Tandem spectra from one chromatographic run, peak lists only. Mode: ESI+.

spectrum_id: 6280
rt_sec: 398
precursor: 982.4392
# peak_mz;Abundance
186.0833;8
191.0138;8
204.0924;33
238.2887;17
249.1128;8
292.1194;8
304.2038;41
312.1254;8
346.2173;8
350.6797;8
362.7430;8
366.1665;8
368.0352;8
419.2346;8
424.1465;8
434.8323;8
454.1706;17
454.2814;8
461.7736;8
468.1221;8
479.7203;8
507.2915;250
657.2568;65
669.3458;51
691.3392;65
960.4554;77
979.4202;17
982.4397;1000
//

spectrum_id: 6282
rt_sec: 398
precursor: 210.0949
# peak_mz;Abundance
44.0449;500
59.0502;1000
70.0691;500
88.0832;500
95.0631;1000
106.0789;500
110.0850;1000
112.0965;500
121.0751;500
128.1036;428
129.8257;428
131.1018;428
131.8834;428
134.0794;428
136.0770;500
143.1555;428
147.0490;428
148.0750;500
151.1036;500
153.0395;428
153.9780;428
154.1263;500
154.9561;428
156.0813;428
158.0204;428
164.0552;500
164.8807;428
166.9552;428
//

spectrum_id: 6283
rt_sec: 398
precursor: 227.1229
# peak_mz;Abundance
83.0630;43
93.0487;29
95.0631;83
110.0746;1000
122.0746;94
146.0758;21
156.0813;125
164.0876;43
//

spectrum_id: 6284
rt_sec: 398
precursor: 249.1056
# peak_mz;Abundance
56.0514;62
70.0702;62
74.0618;310
83.0655;62
84.0444;428
85.0783;62
93.0487;62
95.0631;124
99.0545;62
100.0178;124
102.0605;62
110.0732;1000
112.0370;248
116.0651;62
120.0705;124
122.0761;124
126.0583;62
126.8628;62
129.1029;62
130.0884;62
132.0594;62
136.0639;124
156.0830;248
160.0514;124
178.0640;186
180.9864;124
181.1093;124
203.0936;124
//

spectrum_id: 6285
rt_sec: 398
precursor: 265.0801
# peak_mz;Abundance
70.0632;57
80.0501;38
81.0478;76
84.0869;38
113.0299;38
122.0746;1000
136.0671;38
144.0531;308
196.9718;95
223.9918;126
//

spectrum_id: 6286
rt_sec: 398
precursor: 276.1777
# peak_mz;Abundance
44.0487;49
60.0566;214
70.0667;1000
71.0501;37
74.0606;49
84.0457;49
88.0753;37
97.0783;37
100.0515;25
102.0576;49
112.0905;189
115.0921;37
116.0757;49
116.8933;25
122.0746;49
130.1012;25
140.0849;37
144.0801;25
155.1224;25
156.0708;37
158.0981;85
175.1226;301
197.1454;25
198.0957;25
212.1100;25
217.1211;25
234.1930;37
259.1534;84
//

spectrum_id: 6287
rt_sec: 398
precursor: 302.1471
# peak_mz;Abundance
60.0534;22
70.0667;1000
84.0470;22
110.0717;22
115.0921;22
127.0924;117
130.0547;22
141.1064;75
171.0807;22
175.1207;22
199.1156;22
231.1105;33
245.1227;55
//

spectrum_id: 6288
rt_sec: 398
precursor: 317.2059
# peak_mz;Abundance
44.0505;167
46.0683;167
55.0375;83
60.0577;167
70.0667;506
88.0898;167
106.0543;83
112.0950;83
113.0732;83
114.0692;83
115.0951;167
116.0364;83
119.0961;83
120.1598;83
127.0876;167
147.0848;1000
158.0963;167
173.0994;167
175.1282;333
186.1311;167
203.1597;167
211.1266;167
211.9913;167
246.1711;167
255.1083;167
272.1400;167
282.1579;167
317.2082;250
//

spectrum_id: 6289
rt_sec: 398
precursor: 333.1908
# peak_mz;Abundance
56.0514;32
60.0457;146
82.0376;63
84.0831;931
101.1100;136
102.0576;184
108.0478;47
112.0429;253
123.0594;47
126.0915;63
129.1045;1000
130.0884;623
136.0606;79
137.0690;100
139.0870;47
141.0696;63
147.1172;229
157.0995;47
169.0628;79
186.1311;189
187.1102;93
204.1384;536
238.1257;47
256.1397;47
291.1758;63
297.1584;87
315.1815;47
333.1886;144
//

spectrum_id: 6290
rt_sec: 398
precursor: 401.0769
# peak_mz;Abundance
70.0667;258
84.0895;172
98.9888;258
102.0591;172
116.0742;172
129.1029;344
130.0916;344
137.0015;172
147.1121;86
155.0156;1000
168.0975;86
169.0427;86
173.0237;86
180.0122;86
181.0715;86
183.1482;86
186.1291;172
187.0814;86
191.0077;86
195.1103;86
204.1484;172
211.0491;172
229.0682;172
234.9872;258
247.0672;172
272.0728;258
291.0200;172
333.1989;172
//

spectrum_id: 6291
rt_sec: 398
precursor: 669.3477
# peak_mz;Abundance
124.0952;152
126.0599;303
138.0580;303
155.0069;152
159.1158;303
164.8572;152
186.0831;152
187.1179;606
204.0902;758
228.0251;152
253.2688;152
297.6722;152
304.2059;455
330.0816;152
331.9302;152
339.9202;152
351.1268;152
354.0851;152
361.0476;152
366.1526;1000
383.9071;152
401.1976;152
412.6506;152
439.6896;152
468.2524;152
495.3120;152
507.2941;303
634.1588;455
//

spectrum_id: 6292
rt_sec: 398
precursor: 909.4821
# peak_mz;Abundance
84.9098;333
106.9157;333
131.9044;333
160.9523;333
177.1089;333
180.1819;333
204.0942;667
277.2504;333
299.0948;333
314.6977;333
337.6775;333
366.1553;1000
391.0777;333
398.7916;333
456.1790;333
488.7687;333
507.2878;333
570.2883;333
595.0101;333
601.1829;333
602.2274;333
657.3281;333
669.2032;333
669.3414;333
688.2675;333
689.4958;333
697.1707;333
891.4316;667
//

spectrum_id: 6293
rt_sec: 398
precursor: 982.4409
# peak_mz;Abundance
75.9814;19
142.9621;19
193.9832;19
207.0583;19
217.1605;19
281.3181;19
297.2917;19
316.1378;19
380.7552;19
382.1688;19
399.0723;19
413.4303;19
416.0233;19
439.8841;19
479.3474;19
521.3911;19
526.3478;19
550.1183;19
598.1888;19
602.1102;19
612.3262;19
673.1135;19
675.1533;19
679.1651;19
685.2401;19
691.3311;74
909.4724;136
982.4298;1000
//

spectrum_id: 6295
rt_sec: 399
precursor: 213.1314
# peak_mz;Abundance
70.0680;1000
116.0728;83
//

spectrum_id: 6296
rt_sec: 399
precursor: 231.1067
# peak_mz;Abundance
70.0668;1000
//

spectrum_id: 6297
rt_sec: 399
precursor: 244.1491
# peak_mz;Abundance
56.0567;48
60.0480;24
69.0728;24
70.0668;456
71.0300;24
84.0831;1000
85.0265;24
93.0704;24
95.0659;24
96.0509;24
98.0654;24
101.1115;24
112.0222;24
115.0500;48
116.0804;48
127.0909;24
129.1078;24
130.0998;24
133.9917;24
137.0642;24
143.0295;24
155.0858;72
156.0692;24
157.1067;48
160.9632;24
166.0469;24
185.1012;48
205.0734;24
//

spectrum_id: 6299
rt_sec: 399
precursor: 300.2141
# peak_mz;Abundance
45.0354;34
70.0668;1000
70.8891;34
81.0694;34
91.0130;34
95.0632;34
98.0654;34
112.0936;68
115.0892;34
116.0728;102
126.0632;34
127.0418;34
130.0485;34
136.0640;102
138.0465;34
139.1070;34
142.0530;34
144.0769;34
150.0535;34
151.8146;34
157.1032;34
158.0930;68
168.1214;34
175.1284;68
184.9711;68
185.0992;68
203.1098;181
241.1653;136
//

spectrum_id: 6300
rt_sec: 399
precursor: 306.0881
# peak_mz;Abundance
44.0496;49
55.0188;74
56.0493;98
58.0652;74
74.0619;761
76.0427;229
83.0630;74
84.0484;332
85.0434;349
92.0200;208
102.0606;74
112.0416;123
113.0360;203
129.0727;98
130.0533;1000
131.0473;727
149.0413;98
159.0858;98
160.0071;132
169.0685;74
177.0380;875
181.0641;345
183.0799;74
185.0438;287
186.0258;222
231.0509;74
243.0524;98
288.0813;74
//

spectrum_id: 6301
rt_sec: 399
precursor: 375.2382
# peak_mz;Abundance
70.0715;250
72.0833;500
74.0111;500
76.0415;250
83.0618;250
84.0883;250
85.0382;250
87.0418;250
92.0173;500
99.1022;250
102.0535;250
110.0379;500
112.0430;250
113.0434;250
115.0425;250
128.0481;500
129.1062;750
130.0517;1000
131.0553;500
133.0287;250
147.1190;500
149.0378;250
156.0815;500
158.1018;250
169.0630;250
177.0380;500
243.0875;500
357.2341;500
//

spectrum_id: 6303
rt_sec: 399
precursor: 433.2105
# peak_mz;Abundance
70.0691;375
84.0509;125
86.1016;250
100.0812;250
102.0563;125
112.0133;125
123.1001;125
123.9185;125
125.0742;125
126.0569;500
130.0869;125
135.9001;250
140.0601;125
161.7987;125
177.0249;125
177.2307;125
204.0924;250
213.0959;250
215.1421;125
216.0831;125
221.0905;125
230.1162;1000
259.1243;125
278.1054;125
313.1517;250
391.6898;250
415.2043;250
433.2162;375
//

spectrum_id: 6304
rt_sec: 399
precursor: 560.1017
# peak_mz;Abundance
84.0819;25
97.0327;74
127.1099;25
136.0656;1000
155.0578;25
162.1833;25
186.0680;25
198.8799;25
213.0897;25
230.1162;25
232.0881;74
330.0539;49
348.0843;743
387.2356;25
399.1429;25
411.3103;25
428.0454;202
433.2015;25
443.2453;25
444.0445;25
448.2270;25
460.0899;25
490.2648;25
524.0906;49
541.0000;25
542.0956;49
554.4719;25
560.1086;74
//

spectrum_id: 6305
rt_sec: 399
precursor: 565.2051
# peak_mz;Abundance
76.9646;157
86.0977;313
87.1073;157
117.0287;157
136.0689;470
148.0136;157
156.0850;157
177.0361;157
180.0953;1000
200.1146;157
211.0289;157
226.0855;157
229.1238;157
231.0509;157
235.0306;313
257.0314;157
258.0644;313
260.0753;157
268.8028;157
305.3324;157
332.7966;157
348.0817;627
361.0800;313
428.0483;313
436.1315;313
490.1310;627
530.1114;313
560.3149;313
//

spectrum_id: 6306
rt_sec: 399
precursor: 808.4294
# peak_mz;Abundance
173.0608;14
175.0856;14
188.9044;14
260.1977;14
305.1678;14
324.1115;14
356.1989;14
362.2721;14
451.9420;14
515.5292;14
536.9673;14
558.2343;14
571.4272;12
572.9905;12
580.3916;12
580.8251;12
588.2902;14
605.3533;14
621.9347;14
656.2772;14
677.5223;14
693.6691;14
706.3521;14
779.4742;14
792.6779;14
804.6166;29
805.9008;14
808.4242;1000
//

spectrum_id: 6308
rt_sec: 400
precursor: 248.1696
# peak_mz;Abundance
43.9024;101
56.0525;101
61.9689;101
70.0327;101
73.9410;101
74.0631;503
84.0870;1000
87.0523;101
91.0318;101
93.0596;101
106.0877;101
126.0237;101
129.1078;868
130.0934;602
136.0722;201
137.0691;201
143.0564;101
146.0963;101
147.1190;101
150.0604;201
156.0779;101
158.2079;86
168.0376;101
168.8931;101
169.1014;101
206.8321;101
222.9899;101
226.9612;101
//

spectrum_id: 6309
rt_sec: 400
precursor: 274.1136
# peak_mz;Abundance
56.0514;260
70.0656;87
76.0439;87
82.0543;87
83.0605;174
84.0471;260
86.0599;87
99.0560;506
102.0592;174
104.1167;87
107.0670;87
108.0523;87
121.0257;87
123.0658;87
124.0312;87
125.0711;434
127.0497;87
129.1046;87
130.0517;174
135.0560;174
147.1190;174
153.0744;174
169.0648;1000
170.0017;174
171.0790;822
181.0717;260
199.0861;434
210.0989;174
//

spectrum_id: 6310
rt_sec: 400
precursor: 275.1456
# peak_mz;Abundance
43.0231;73
55.0198;73
60.0589;146
70.0668;1000
71.0525;73
72.0845;146
88.0780;146
97.0784;146
98.0599;73
99.0588;146
101.0296;146
112.0877;219
113.0703;146
115.0907;73
116.0759;219
118.0556;73
126.0742;146
128.9530;146
152.0797;146
158.0965;146
169.0630;146
170.0732;423
171.0790;146
172.0952;146
175.1246;292
197.0943;146
198.0820;292
212.1143;146
//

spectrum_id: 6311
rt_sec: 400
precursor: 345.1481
# peak_mz;Abundance
70.0668;1000
114.0018;312
116.0849;156
126.0411;78
127.0909;234
130.0661;78
132.0531;78
136.0623;78
142.0513;156
148.9984;78
152.0346;156
155.0893;156
168.0139;156
181.9939;156
195.9949;156
199.0227;312
203.0517;234
209.0613;156
226.0771;156
251.0753;156
253.0387;234
279.0648;156
283.0442;312
296.1034;156
300.0729;234
310.0630;900
327.1471;234
328.0730;234
//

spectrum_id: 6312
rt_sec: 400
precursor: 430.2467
# peak_mz;Abundance
70.0656;60
84.0896;60
116.0743;60
122.0731;90
123.0736;90
129.1046;1000
130.0357;30
141.1065;60
147.0747;30
155.0455;30
156.0621;60
157.0627;30
163.8754;30
169.1032;60
179.0520;30
180.0576;30
182.1418;30
184.0796;30
186.1274;571
199.0762;30
200.0709;30
267.1533;90
279.1423;60
297.1684;151
301.1256;60
315.1818;60
333.1915;60
412.2115;60
//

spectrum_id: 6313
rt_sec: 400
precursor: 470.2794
# peak_mz;Abundance
70.0668;101
84.0857;50
101.1073;50
129.1062;151
147.0781;50
153.8648;50
156.0533;50
177.0623;50
179.0557;50
183.0647;50
186.1332;101
208.0749;101
213.1266;1000
213.2436;50
216.1264;50
226.1236;101
240.1406;101
245.1229;101
258.1547;101
295.1103;550
297.1684;101
323.1078;101
337.1951;101
342.1292;101
355.2076;151
386.1191;101
434.1351;101
470.2804;200
//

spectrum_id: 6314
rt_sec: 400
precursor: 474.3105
# peak_mz;Abundance
60.0850;29
70.0691;14
74.0631;29
84.0883;29
116.0789;29
129.1062;163
143.1237;29
171.1232;29
175.1488;29
185.1298;29
189.1672;72
213.1328;29
230.1631;72
244.1733;43
245.1229;29
253.1036;29
263.1577;29
264.1412;29
281.1676;29
292.1506;29
295.1030;43
323.1886;43
341.1940;29
359.2131;29
377.2153;29
425.2500;29
456.2304;43
474.3058;1000
//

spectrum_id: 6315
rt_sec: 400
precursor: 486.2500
# peak_mz;Abundance
70.0668;89
74.0921;44
83.0438;44
84.0844;44
101.0649;89
110.0703;89
116.0759;44
129.1078;133
152.0242;44
158.1000;44
166.1338;44
174.8383;44
186.7856;44
189.1672;89
201.1079;44
209.0999;44
212.1061;44
212.7842;44
230.1588;89
255.1221;89
258.1186;177
272.1913;89
343.1697;89
371.1964;89
374.0612;89
389.1905;89
474.3242;221
486.2495;1000
//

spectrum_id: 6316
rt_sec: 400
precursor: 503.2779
# peak_mz;Abundance
70.0703;333
100.0783;333
103.0197;333
122.0452;333
140.0201;333
155.8340;333
175.1228;333
177.1203;333
199.0722;333
212.0734;333
217.1255;333
243.0568;333
245.1427;333
250.0320;333
251.0040;333
258.1231;333
282.0260;333
290.8166;333
300.1655;333
308.0544;667
331.1399;333
343.1073;333
348.7243;333
352.0231;667
355.1838;333
370.0303;333
370.9852;333
486.2557;1000
//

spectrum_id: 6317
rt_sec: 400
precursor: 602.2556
# peak_mz;Abundance
94.0083;76
147.8188;76
197.8665;76
202.9556;76
213.1000;227
258.1186;303
274.1285;76
280.1105;152
283.9789;76
284.1423;76
284.2632;76
285.9052;76
287.0231;76
290.2823;76
292.1866;76
300.0437;76
302.1849;76
310.1819;76
327.1344;798
345.1434;152
399.2496;227
407.2559;152
408.2463;227
456.1854;227
503.3393;227
584.2408;227
585.2161;152
602.2488;1000
//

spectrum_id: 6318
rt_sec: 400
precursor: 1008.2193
# peak_mz;Abundance
63.9235;48
202.1696;48
209.0126;48
258.0892;48
259.1311;48
264.3125;48
275.8087;48
279.7014;48
283.9765;48
301.2866;97
310.9001;48
314.7379;48
327.1395;97
362.3684;48
400.1346;48
407.2219;48
408.2378;48
424.9718;48
444.4503;48
474.2906;48
478.9695;48
492.8572;48
500.7006;48
554.4488;48
562.0660;48
602.2488;146
616.6049;48
1008.2172;1000
//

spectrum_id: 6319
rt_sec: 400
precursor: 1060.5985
# peak_mz;Abundance
87.9211;28
192.2452;28
196.9148;28
215.1482;28
218.0542;28
226.1024;28
240.8031;28
260.2159;28
260.8669;28
281.9033;28
305.7549;28
308.8121;28
330.0973;28
353.7576;28
394.0631;28
441.7937;28
464.6591;28
466.0233;28
512.3495;28
523.7143;28
766.1753;56
799.4306;56
855.2352;56
1007.8736;84
1008.2037;442
1008.5474;139
1008.8956;84
1060.5906;1000
//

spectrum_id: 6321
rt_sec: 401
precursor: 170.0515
# peak_mz;Abundance
56.0525;74
67.0439;33
68.0511;161
81.0466;152
82.0518;24
83.0618;620
93.0502;24
95.0633;90
96.0717;562
97.0799;260
107.0642;33
109.0804;205
124.0923;1000
125.0727;47
135.0692;24
//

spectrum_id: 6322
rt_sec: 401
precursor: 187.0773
# peak_mz;Abundance
56.0504;115
60.0557;115
68.0534;229
69.0705;115
70.0704;115
80.0540;229
81.0428;229
83.0605;344
84.0201;115
88.0280;229
93.0502;115
95.0729;115
96.0703;459
97.0840;115
99.0282;115
102.0550;115
108.0582;229
109.0789;229
114.0619;115
124.0923;1000
124.9345;115
125.0727;229
130.0229;115
144.0702;115
153.0710;115
155.0719;115
158.8964;115
170.0495;115
//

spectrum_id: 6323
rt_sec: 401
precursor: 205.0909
# peak_mz;Abundance
56.0504;27
68.0546;27
84.0458;1000
85.0318;27
96.0455;27
102.0564;281
114.0589;27
130.0534;234
148.0667;27
170.0458;27
//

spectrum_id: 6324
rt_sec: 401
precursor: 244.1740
# peak_mz;Abundance
42.0143;24
47.0648;24
56.0546;24
69.0039;24
70.0657;138
82.9978;24
84.0819;1000
86.0169;24
87.0602;48
95.0359;24
96.0428;24
96.8820;24
100.0616;24
101.0057;24
101.1159;24
102.0578;48
112.0744;24
114.0559;48
116.0729;96
124.0782;24
125.0696;48
127.0784;24
130.0582;48
135.0431;48
140.0718;48
145.1620;48
155.0859;48
185.1051;48
//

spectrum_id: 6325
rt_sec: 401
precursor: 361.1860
# peak_mz;Abundance
70.0704;106
72.0476;71
84.0832;1000
88.0412;209
100.0405;314
101.1102;71
122.0732;71
129.1079;477
130.0887;343
147.1158;510
157.0981;71
158.0931;71
167.0518;71
184.1141;106
185.0975;71
209.0899;106
226.1237;106
227.1160;71
227.9788;71
244.1384;106
245.1275;71
249.0509;71
262.1534;177
283.1508;71
296.0915;71
319.1893;71
343.1830;71
361.1872;272
//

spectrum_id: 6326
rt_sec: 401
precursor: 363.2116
# peak_mz;Abundance
51.0706;500
84.0871;500
88.0385;1000
110.0616;500
122.0795;500
129.1031;1000
129.8451;500
130.0662;500
136.0707;500
138.8404;1000
147.1209;1000
150.0795;500
151.0348;500
157.1033;500
158.1019;500
170.0238;500
170.8219;500
171.0865;500
171.9958;1000
184.0759;1000
185.0975;500
187.0586;500
239.1205;1000
262.1512;1000
271.9945;1000
345.0941;1000
348.3048;1000
361.1845;1000
//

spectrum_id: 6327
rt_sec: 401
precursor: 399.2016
# peak_mz;Abundance
70.0680;206
71.0869;69
85.9205;69
97.0300;450
100.0784;343
102.0592;343
111.0457;69
116.0714;206
127.0340;69
129.0552;137
136.0657;693
148.8647;69
156.0745;69
163.0472;69
164.8124;69
179.1142;69
180.9414;69
190.9634;69
205.0796;69
213.1063;69
221.0844;69
227.1117;137
250.1010;1000
284.1354;274
339.9779;137
340.9321;137
378.7403;137
395.9544;137
//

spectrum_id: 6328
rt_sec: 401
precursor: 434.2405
# peak_mz;Abundance
60.0546;333
70.0692;333
71.9724;333
72.0798;333
74.0571;333
97.0273;333
110.0734;667
129.1063;333
130.0951;333
131.8272;333
133.8877;333
134.0373;333
144.0668;333
147.1209;333
153.0745;333
156.0745;333
160.0588;333
186.0911;333
197.0333;333
204.1448;333
213.0878;333
230.1164;333
231.1280;333
233.0463;333
234.0558;333
250.0966;1000
305.2025;667
416.2448;667
//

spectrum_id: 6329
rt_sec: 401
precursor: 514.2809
# peak_mz;Abundance
102.0607;1000
157.0857;500
214.1477;500
226.1195;500
251.1200;500
255.1627;500
269.1073;500
278.7411;500
317.8223;429
318.0654;429
319.1240;429
322.2144;500
322.7873;429
327.1524;500
331.3448;500
332.8379;500
363.3244;429
368.0382;1000
368.3941;429
381.8921;500
385.2638;500
399.2078;1000
411.6812;500
417.2289;1000
424.8765;500
434.1970;500
470.0705;500
496.2674;1000
//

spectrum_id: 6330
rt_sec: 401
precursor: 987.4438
# peak_mz;Abundance
61.9236;43
62.0509;43
160.8279;51
237.7425;51
303.2782;51
349.9986;51
431.8398;51
445.3162;51
514.2763;152
531.9156;51
532.6387;51
638.3997;51
638.9324;101
642.1443;51
645.2106;43
648.8212;43
651.2900;51
651.9537;43
652.9157;43
653.0450;43
653.2497;43
655.8745;51
657.7258;43
824.6407;51
853.9376;51
957.9926;51
967.5861;51
987.4465;1000
//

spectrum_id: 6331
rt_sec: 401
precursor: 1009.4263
# peak_mz;Abundance
101.8790;22
155.8867;22
200.0869;22
249.9922;22
271.1561;22
272.0941;43
291.9371;22
313.0152;22
316.0359;22
343.1466;22
377.0219;22
425.2155;22
434.7682;22
436.7484;22
473.3548;22
493.7784;22
513.5881;22
559.2912;22
560.8344;22
567.3264;22
605.6719;22
616.2459;22
641.5355;22
641.8630;22
682.5584;22
719.3729;22
987.4818;65
1009.4232;1000
//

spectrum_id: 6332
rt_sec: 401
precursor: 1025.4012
# peak_mz;Abundance
79.9622;75
91.8799;75
101.1201;75
164.0123;75
194.8673;75
222.8453;75
275.3213;75
282.3355;75
319.2094;75
327.1118;75
393.9407;75
460.8864;75
500.7073;75
520.2470;75
540.6736;75
543.4581;75
562.0632;75
570.7661;75
619.8376;75
626.1832;75
673.1184;75
673.8588;151
717.4180;75
1008.8919;151
1009.2669;151
1009.4232;713
1009.5392;151
1025.3949;1000
//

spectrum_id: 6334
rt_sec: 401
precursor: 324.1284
# peak_mz;Abundance
46.0655;199
49.9778;99
56.0525;99
67.9815;99
73.0662;99
76.0403;199
76.9499;99
84.0471;298
85.0486;298
93.0203;199
104.1067;99
112.0579;99
116.9451;99
124.0250;99
129.0743;199
130.0533;601
131.0585;397
132.0499;199
140.0219;99
149.0190;99
177.0380;1000
178.0474;397
186.0278;397
195.0791;298
232.0496;199
243.0569;199
279.0977;199
289.0769;199
//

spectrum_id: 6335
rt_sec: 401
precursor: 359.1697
# peak_mz;Abundance
70.0668;1000
86.0977;67
88.0780;242
102.0620;67
116.0774;67
127.0941;100
130.0533;100
136.9425;67
140.0717;33
141.1082;67
147.0799;67
148.0667;67
155.0893;134
156.0745;33
157.0821;67
159.0841;33
169.1014;67
170.0457;33
171.0791;33
173.0960;33
175.1284;33
177.0455;33
185.0993;67
205.0875;100
212.1103;67
222.0800;67
262.1146;67
342.1136;67
//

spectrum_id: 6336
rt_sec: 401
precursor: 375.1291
# peak_mz;Abundance
57.0342;51
70.0680;265
72.0821;51
82.0415;51
84.0548;51
105.8938;51
110.0379;1000
128.0481;410
129.1047;51
130.0629;26
133.0531;102
137.0593;26
141.1082;26
146.0064;26
147.1157;26
152.0468;77
153.0797;26
155.0876;26
173.0682;51
179.0652;51
197.0726;102
206.0648;51
216.1141;77
224.0699;77
225.0703;102
242.0916;77
243.0788;354
338.9161;51
//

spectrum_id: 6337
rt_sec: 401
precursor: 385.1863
# peak_mz;Abundance
69.8963;26
70.0668;982
88.0227;132
97.0300;26
107.0438;26
110.0364;53
116.0759;550
127.0894;79
128.0465;79
134.0307;477
136.0624;374
148.8286;26
155.0876;287
171.0791;53
173.0535;53
180.1180;26
195.0772;26
196.0795;53
198.1295;284
202.9857;26
213.0939;79
227.9511;53
231.1065;246
243.0854;53
250.0809;79
270.1202;1000
288.1410;79
385.1891;148
//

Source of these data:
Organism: Homo sapiens
Mass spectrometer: ABI Sciex 6600 TripleTOF
Strain: MCF-7
Genotype: YEATS7 knockdown
Material: breast cancer cells
Run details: sample source: MCF-7 cell; chromatography: Reversed phase; ACQUITY UPLC BEH Amide (100 x 2.1mm,1.7um)
Data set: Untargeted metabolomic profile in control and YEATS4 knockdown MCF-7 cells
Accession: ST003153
